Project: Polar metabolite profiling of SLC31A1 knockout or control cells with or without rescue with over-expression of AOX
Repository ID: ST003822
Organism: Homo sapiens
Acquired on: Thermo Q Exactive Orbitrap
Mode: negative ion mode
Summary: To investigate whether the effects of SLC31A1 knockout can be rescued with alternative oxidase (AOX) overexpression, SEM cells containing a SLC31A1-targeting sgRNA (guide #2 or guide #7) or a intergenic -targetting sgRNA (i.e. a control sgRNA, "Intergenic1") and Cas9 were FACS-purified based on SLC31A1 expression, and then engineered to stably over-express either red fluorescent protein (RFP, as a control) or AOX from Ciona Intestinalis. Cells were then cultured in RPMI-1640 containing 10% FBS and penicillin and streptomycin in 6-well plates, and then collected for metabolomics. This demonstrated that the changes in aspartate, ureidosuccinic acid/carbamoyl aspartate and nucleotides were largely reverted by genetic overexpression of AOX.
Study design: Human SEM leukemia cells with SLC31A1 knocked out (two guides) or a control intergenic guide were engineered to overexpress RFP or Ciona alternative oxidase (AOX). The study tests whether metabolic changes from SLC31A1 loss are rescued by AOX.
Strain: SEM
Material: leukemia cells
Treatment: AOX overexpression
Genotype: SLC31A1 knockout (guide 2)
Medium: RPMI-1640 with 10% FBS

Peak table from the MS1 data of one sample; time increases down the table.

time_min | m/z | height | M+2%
8.85 | 273.025 | 2.6e5 | -
8.87 | 351.022 | 1.5e5 | -
8.88 | 131.035 | 1.2e6 | -
8.88 | 272.089 | 7.9e5 | -
8.88 | 322.022 | 4.9e5 | -
8.88 | 231.063 | 3.6e5 | -
8.88 | 437.020 | 3.5e5 | -
8.88 | 246.034 | 3.2e5 | -
8.88 | 391.052 | 2.8e5 | -
8.88 | 363.093 | 2.8e5 | -
8.88 | 350.882 | 2.4e5 | -
8.90 | 693.123 | 1.2e5 | -
8.90 | 544.070 | 1.2e5 | -
8.90 | 678.140 | 9.4e4 | 22
8.90 | 230.067 | 7.6e4 | -
8.90 | 211.002 | 1.2e6 | -
8.90 | 155.000 | 1.0e6 | -
8.90 | 152.989 | 7.1e5 | -
8.90 | 226.996 | 3.4e5 | -
8.90 | 445.078 | 3.0e5 | -
8.92 | 174.779 | 7.9e5 | -
8.92 | 117.008 | 6.0e5 | -
8.92 | 264.073 | 4.0e5 | -
8.92 | 389.013 | 3.9e5 | -
8.92 | 342.077 | 3.5e5 | -
8.92 | 571.000 | 3.5e5 | -
8.95 | 290.099 | 2.3e5 | -
8.97 | 375.003 | 8.3e5 | -
8.97 | 540.054 | 3.6e5 | -
8.97 | 311.062 | 3.1e5 | -
8.97 | 467.115 | 2.8e5 | -
8.97 | 433.099 | 2.0e5 | -
9.00 | 174.959 | 1.2e6 | -
9.00 | 423.078 | 7.0e5 | -
9.00 | 261.073 | 5.2e5 | -
9.00 | 88.012 | 5.1e5 | -
9.00 | 371.084 | 3.0e5 | -
9.00 | 458.040 | 2.3e5 | -
9.00 | 350.063 | 1.9e5 | -
9.02 | 175.049 | 1.4e6 | -
